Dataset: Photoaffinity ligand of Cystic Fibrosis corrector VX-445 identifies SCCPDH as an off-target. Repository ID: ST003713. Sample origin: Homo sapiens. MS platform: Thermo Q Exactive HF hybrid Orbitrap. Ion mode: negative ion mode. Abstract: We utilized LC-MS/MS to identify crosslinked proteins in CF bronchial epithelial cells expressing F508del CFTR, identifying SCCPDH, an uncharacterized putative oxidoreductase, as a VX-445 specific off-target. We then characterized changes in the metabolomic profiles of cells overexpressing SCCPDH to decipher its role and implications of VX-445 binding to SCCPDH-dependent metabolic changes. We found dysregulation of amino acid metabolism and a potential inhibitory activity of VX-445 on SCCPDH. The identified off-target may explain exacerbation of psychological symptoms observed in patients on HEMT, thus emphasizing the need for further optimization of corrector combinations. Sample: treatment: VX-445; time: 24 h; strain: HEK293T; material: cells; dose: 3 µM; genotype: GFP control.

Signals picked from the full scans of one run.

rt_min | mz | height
8.27 | 308.080 | 2.3e5
8.27 | 235.003 | 5.5e4
8.27 | 285.000 | 4.1e4
8.27 | 334.997 | 3.3e4
8.27 | 686.143 | 3.0e4
8.27 | 921.248 | 2.7e4
8.27 | 217.012 | 2.6e4
8.28 | 406.002 | 1.1e5
8.28 | 667.080 | 3.1e4
8.28 | 111.008 | 2.7e4
8.28 | 78.959 | 2.2e5
8.28 | 413.025 | 2.3e4
8.28 | 136.964 | 2.2e4
8.29 | 272.089 | 2.2e5
8.29 | 76.521 | 1.3e5
8.29 | 187.941 | 5.1e4
8.29 | 431.016 | 2.8e4
8.29 | 333.002 | 2.3e4
8.29 | 390.029 | 2.2e4
8.29 | 76.521 | 6.4e4
8.29 | 309.084 | 3.6e4
8.29 | 254.078 | 3.4e4
8.29 | 666.073 | 2.6e4
8.30 | 307.074 | 1.7e5
8.30 | 128.034 | 1.4e5
8.30 | 87.009 | 1.2e5
8.30 | 288.066 | 6.2e4
8.30 | 240.051 | 3.4e4
8.30 | 351.070 | 1.2e5
8.30 | 700.157 | 6.1e4
8.30 | 361.996 | 2.9e4
8.30 | 131.045 | 2.8e4
8.30 | 445.032 | 2.5e4
8.30 | 293.009 | 2.3e4
8.30 | 404.053 | 1.1e5
8.30 | 118.050 | 8.1e4
8.30 | 135.029 | 7.6e4
8.30 | 125.024 | 6.8e4
8.30 | 94.995 | 5.8e4
8.30 | 267.010 | 4.5e4
8.30 | 982.208 | 3.0e4
8.30 | 232.932 | 3.0e4
8.30 | 381.019 | 3.0e4
8.30 | 101.024 | 2.7e4
8.30 | 192.928 | 2.3e4
8.31 | 153.000 | 7.5e4
8.31 | 367.105 | 6.4e4
8.31 | 359.996 | 4.5e4
8.31 | 141.018 | 3.4e4
8.31 | 249.019 | 2.6e4
8.31 | 162.048 | 2.5e4
8.31 | 233.008 | 2.4e4
8.31 | 344.032 | 2.3e4
8.31 | 427.004 | 2.3e4
8.31 | 104.995 | 2.2e4
8.31 | 146.045 | 2.2e5
8.31 | 217.029 | 1.1e5
8.31 | 211.006 | 4.5e4
8.31 | 273.979 | 4.2e4
8.31 | 419.187 | 3.4e4
8.31 | 391.001 | 3.2e4
8.31 | 128.996 | 3.0e4
8.31 | 328.990 | 2.8e4
8.31 | 188.981 | 2.8e4
8.31 | 211.001 | 2.7e4
8.31 | 277.973 | 2.6e4
8.32 | 128.034 | 1.5e5
8.32 | 87.009 | 1.3e5
8.32 | 675.123 | 6.2e4
8.32 | 110.984 | 5.5e4
8.32 | 261.003 | 5.0e4
8.32 | 249.055 | 5.0e4
8.32 | 697.105 | 3.9e4
8.32 | 99.009 | 3.6e4
8.32 | 390.870 | 3.0e4
8.32 | 655.135 | 2.6e4
8.32 | 167.996 | 9.0e4
8.32 | 175.072 | 7.7e4
8.32 | 652.212 | 6.0e4
8.32 | 185.006 | 4.2e4
8.32 | 291.049 | 4.1e4
8.32 | 102.056 | 3.7e4
8.32 | 349.013 | 3.3e4
8.32 | 396.046 | 2.8e4
8.32 | 159.029 | 2.3e4
8.32 | 528.125 | 2.3e4
8.33 | 146.045 | 2.3e5
8.33 | 277.033 | 1.4e5
8.33 | 572.258 | 6.2e4
8.33 | 343.006 | 2.8e4
8.33 | 331.022 | 2.7e4
8.33 | 159.077 | 2.6e4
8.33 | 352.988 | 2.3e4
8.33 | 654.144 | 1.8e5
8.33 | 185.056 | 6.5e4
8.33 | 278.981 | 6.3e4
8.33 | 181.060 | 5.1e4
8.33 | 168.981 | 4.7e4
8.33 | 311.000 | 3.2e4
8.33 | 449.007 | 2.6e4
8.33 | 302.991 | 2.6e4
8.33 | 302.052 | 1.5e5
8.33 | 321.065 | 6.9e4
8.33 | 247.093 | 3.3e4
8.33 | 142.992 | 2.2e4
8.34 | 347.053 | 2.1e5
8.34 | 418.183 | 1.5e5
8.34 | 518.069 | 1.1e5
8.34 | 308.099 | 7.9e4
8.34 | 96.960 | 7.6e4
8.34 | 193.035 | 7.3e4
8.34 | 86.516 | 6.8e4
8.34 | 550.131 | 4.6e4
8.34 | 424.032 | 4.5e4
8.34 | 220.988 | 4.2e4
8.34 | 86.516 | 3.6e4
8.34 | 201.001 | 3.3e4
8.34 | 299.016 | 3.2e4
8.34 | 367.003 | 3.2e4
8.34 | 138.984 | 2.3e5
8.34 | 715.103 | 1.3e5
8.34 | 114.055 | 1.0e5
8.34 | 252.994 | 4.7e4
8.34 | 317.007 | 4.5e4
8.34 | 146.938 | 4.0e4
8.34 | 168.990 | 2.9e4
8.34 | 417.000 | 2.6e4
8.34 | 476.014 | 2.3e4
8.34 | 765.248 | 2.2e4
8.35 | 414.043 | 2.3e5
8.35 | 229.083 | 1.0e5
8.35 | 294.085 | 2.5e4
8.35 | 275.089 | 1.9e5
8.35 | 117.928 | 4.1e4
8.35 | 120.993 | 3.5e4
8.35 | 688.173 | 3.5e4
8.35 | 640.145 | 2.9e4
8.35 | 740.137 | 2.4e4
8.36 | 445.981 | 1.2e5
8.36 | 409.067 | 4.9e4
8.36 | 225.069 | 4.9e4
8.36 | 482.031 | 4.8e4
8.36 | 242.052 | 4.5e4
8.36 | 716.105 | 4.0e4
8.36 | 667.127 | 2.6e4
8.36 | 293.081 | 1.8e5
8.36 | 444.033 | 1.3e5
8.37 | 233.078 | 9.3e4
8.37 | 195.050 | 6.5e4
8.37 | 201.135 | 3.5e4
8.37 | 466.015 | 3.3e4
8.37 | 216.099 | 3.1e4
8.37 | 216.036 | 2.6e4
8.37 | 116.928 | 2.0e5
8.37 | 486.984 | 2.4e4
8.37 | 576.076 | 2.3e4
8.38 | 630.113 | 3.0e4
8.38 | 133.013 | 2.0e5
8.38 | 387.115 | 3.1e4
8.38 | 152.996 | 2.6e4
8.40 | 670.093 | 1.2e5
8.40 | 529.122 | 5.6e4
8.40 | 495.043 | 2.6e4
8.40 | 116.928 | 1.3e5
8.41 | 692.075 | 2.7e4
8.42 | 88.040 | 7.3e4
8.42 | 647.066 | 5.7e4
8.42 | 422.954 | 3.0e4
8.44 | 236.023 | 1.2e5
8.44 | 391.016 | 4.4e4
8.46 | 174.955 | 1.3e5
8.46 | 506.095 | 4.7e4
8.46 | 88.040 | 7.9e4
8.47 | 122.984 | 3.5e4
8.48 | 133.013 | 1.9e5
8.49 | 115.003 | 3.4e4
8.50 | 132.867 | 6.2e4
8.51 | 205.083 | 2.5e4
8.52 | 138.984 | 8.9e4
8.53 | 421.006 | 1.6e5
8.53 | 134.864 | 4.2e4
8.53 | 497.972 | 3.1e4
8.54 | 475.990 | 1.3e5
8.54 | 158.925 | 1.1e5
8.54 | 378.013 | 5.5e4
8.54 | 595.949 | 3.5e4
8.55 | 196.894 | 1.4e5
8.55 | 444.033 | 7.7e4
8.55 | 791.905 | 3.4e4
8.55 | 280.036 | 1.2e5
8.55 | 693.927 | 3.8e4
8.55 | 889.882 | 2.2e4
8.56 | 158.925 | 1.7e5
8.57 | 867.899 | 3.1e4
8.57 | 836.346 | 2.3e4
8.58 | 573.967 | 1.1e5
8.58 | 488.878 | 1.5e5
8.58 | 444.820 | 3.4e4
8.58 | 80.963 | 3.6e4
8.58 | 142.974 | 2.3e4
8.59 | 671.945 | 6.2e4
8.59 | 608.837 | 5.7e4
8.59 | 178.884 | 5.3e4
8.59 | 684.833 | 2.4e4
8.59 | 542.797 | 2.3e4
8.60 | 196.894 | 1.8e5
8.60 | 586.855 | 6.9e4
8.60 | 128.035 | 5.3e4
8.60 | 769.922 | 4.5e4
8.60 | 178.940 | 3.2e4
8.60 | 112.985 | 1.6e5
8.60 | 294.928 | 3.4e4
8.60 | 197.895 | 2.2e4
8.61 | 512.823 | 2.9e4
8.61 | 261.073 | 1.6e5
8.61 | 229.012 | 4.5e4
8.61 | 356.999 | 3.3e4
8.61 | 776.366 | 3.1e4
8.61 | 728.797 | 2.7e4
8.62 | 706.815 | 3.4e4
8.62 | 804.793 | 2.4e4
8.63 | 259.022 | 6.0e4
8.64 | 196.894 | 1.6e5
8.65 | 196.894 | 1.6e5
8.65 | 510.859 | 1.2e5
8.65 | 229.012 | 1.0e5
8.67 | 445.017 | 5.0e4
8.67 | 630.819 | 4.1e4
8.67 | 314.906 | 1.6e5
8.68 | 347.040 | 1.3e5
8.68 | 216.928 | 1.0e5
8.69 | 532.841 | 5.2e4
8.69 | 91.030 | 2.3e4
8.72 | 313.044 | 3.2e4
8.73 | 434.864 | 3.8e4
8.73 | 198.917 | 3.0e4
8.73 | 216.928 | 1.0e5
8.74 | 132.867 | 7.3e4
8.75 | 211.001 | 3.1e4
8.75 | 275.089 | 5.6e4
8.79 | 326.989 | 6.8e4
8.79 | 229.012 | 1.9e5
8.81 | 219.062 | 5.2e4
8.83 | 318.077 | 2.5e4
8.84 | 106.041 | 6.1e4
8.87 | 164.956 | 6.0e4
8.87 | 246.073 | 7.0e4
8.89 | 187.941 | 3.4e4
8.90 | 426.013 | 3.6e4
8.91 | 112.985 | 2.2e5
8.91 | 321.130 | 9.7e4
8.91 | 109.040 | 3.6e4
8.91 | 136.862 | 2.3e4
8.92 | 253.050 | 3.2e4
8.92 | 419.107 | 3.9e4
8.94 | 273.038 | 7.5e4
8.94 | 371.015 | 2.6e4
8.94 | 187.120 | 2.7e4
8.95 | 174.040 | 5.4e4
8.97 | 191.067 | 2.2e4
8.97 | 132.867 | 7.5e4
8.99 | 398.026 | 9.4e4
9.04 | 405.092 | 2.1e5
9.04 | 94.995 | 2.5e4
9.05 | 427.073 | 2.4e4
9.08 | 133.013 | 1.1e5
9.09 | 191.019 | 1.8e5
9.10 | 274.021 | 2.8e4
9.11 | 174.955 | 1.4e5
9.11 | 252.039 | 6.3e4
9.11 | 93.046 | 4.2e4
9.11 | 271.081 | 3.6e4
9.11 | 467.035 | 3.5e4
9.12 | 391.040 | 3.3e4
9.12 | 241.092 | 2.9e4
9.12 | 489.017 | 2.6e4
9.13 | 195.051 | 1.5e5
9.13 | 131.082 | 2.3e5
9.14 | 343.126 | 2.2e4
9.14 | 210.028 | 3.0e4
9.14 | 156.077 | 2.5e4
9.15 | 293.063 | 2.4e4
9.16 | 229.046 | 5.9e4
9.16 | 91.030 | 2.8e4
9.16 | 247.057 | 1.7e5
9.16 | 280.104 | 3.0e4
9.18 | 450.173 | 6.4e4
9.18 | 231.027 | 5.3e4
9.23 | 420.022 | 6.0e4
9.25 | 231.931 | 1.2e5
9.25 | 278.993 | 2.6e4
9.25 | 323.048 | 2.5e4
9.25 | 241.012 | 1.0e5
9.27 | 460.028 | 8.7e4
9.27 | 338.989 | 2.5e4
9.28 | 145.097 | 8.7e4
9.30 | 482.010 | 2.8e4
9.30 | 422.088 | 1.4e5
9.31 | 112.985 | 2.0e5
9.33 | 159.965 | 2.7e4
9.34 | 191.019 | 2.1e5
9.34 | 132.029 | 3.7e4
9.34 | 213.085 | 3.5e4
9.35 | 194.946 | 1.8e5
9.35 | 116.928 | 1.2e5
9.35 | 434.864 | 3.2e4
9.35 | 165.040 | 2.3e4
9.36 | 112.985 | 2.4e5
9.36 | 135.029 | 3.4e4
9.36 | 267.072 | 2.4e4
9.36 | 84.009 | 2.3e4
9.36 | 133.013 | 1.8e5
9.37 | 225.099 | 5.6e4
9.37 | 336.888 | 3.9e4
9.37 | 489.990 | 2.4e4
9.38 | 171.006 | 1.2e5
9.38 | 106.040 | 9.2e4
9.38 | 392.013 | 3.1e4
9.39 | 115.003 | 2.2e4
9.39 | 133.013 | 1.6e5
9.40 | 191.019 | 2.2e5
9.40 | 370.031 | 2.4e4
9.41 | 174.955 | 1.6e5
9.43 | 131.082 | 6.3e4
9.43 | 371.015 | 4.5e4
9.46 | 476.958 | 2.3e4
9.47 | 356.999 | 8.7e4
9.47 | 378.981 | 2.4e4
9.48 | 334.126 | 3.7e4
9.50 | 278.994 | 2.2e4
9.53 | 220.988 | 2.5e4
9.54 | 132.867 | 7.7e4
9.57 | 91.030 | 2.7e4
9.59 | 784.152 | 3.6e4
9.59 | 549.168 | 2.9e4
9.62 | 134.865 | 2.8e4
9.63 | 134.864 | 4.5e4
9.63 | 352.997 | 2.4e4
9.64 | 348.001 | 2.3e4
9.65 | 136.862 | 2.4e4
9.65 | 289.033 | 1.2e5
9.65 | 387.010 | 3.1e4
9.68 | 132.867 | 8.3e4
9.68 | 121.040 | 2.7e4
9.73 | 91.030 | 2.8e4
9.73 | 228.028 | 2.6e4
9.74 | 191.019 | 1.8e5
9.76 | 343.091 | 5.7e4
9.78 | 394.059 | 2.7e4
9.79 | 134.046 | 1.5e5
9.82 | 112.985 | 2.2e5
9.83 | 91.030 | 2.5e4
9.84 | 382.550 | 3.1e4
9.87 | 373.102 | 6.8e4
9.91 | 359.086 | 2.4e4
9.92 | 191.019 | 2.3e5
9.92 | 261.109 | 1.2e5
9.93 | 174.956 | 2.2e5
9.93 | 449.153 | 6.0e4
9.93 | 354.061 | 1.3e5
9.94 | 782.063 | 4.5e4
9.94 | 858.058 | 3.5e4
9.95 | 174.955 | 2.2e5
9.95 | 994.160 | 3.2e4
9.96 | 662.605 | 5.5e4
9.96 | 730.091 | 5.5e4
9.96 | 541.058 | 5.5e4
9.96 | 96.960 | 5.3e4
9.97 | 73.569 | 8.4e4
9.97 | 761.084 | 6.5e4
9.97 | 711.092 | 6.3e4
9.97 | 377.114 | 1.6e5
9.97 | 993.659 | 3.8e4
9.97 | 112.936 | 1.3e5
9.98 | 285.001 | 2.5e4
10.00 | 235.003 | 2.3e4
10.01 | 290.968 | 4.6e4
10.01 | 267.010 | 2.3e4
10.01 | 111.008 | 2.5e4
10.01 | 884.171 | 1.2e5
10.01 | 906.154 | 2.4e4
10.03 | 133.013 | 7.1e4
10.03 | 222.057 | 3.8e4
10.03 | 443.128 | 8.3e4
10.04 | 195.051 | 1.6e5
10.04 | 243.042 | 1.0e5
10.04 | 134.046 | 9.4e4
10.04 | 134.027 | 5.5e4
10.04 | 94.005 | 2.7e4
10.04 | 465.109 | 4.7e4
10.04 | 222.060 | 3.3e4
10.04 | 90.010 | 6.2e4
10.04 | 481.090 | 4.5e4
10.04 | 320.985 | 2.9e4
10.04 | 111.008 | 2.7e4
10.05 | 133.013 | 6.9e4
10.05 | 563.087 | 2.4e4
10.05 | 252.994 | 2.4e4
10.06 | 174.955 | 2.3e5
10.07 | 112.985 | 2.0e5
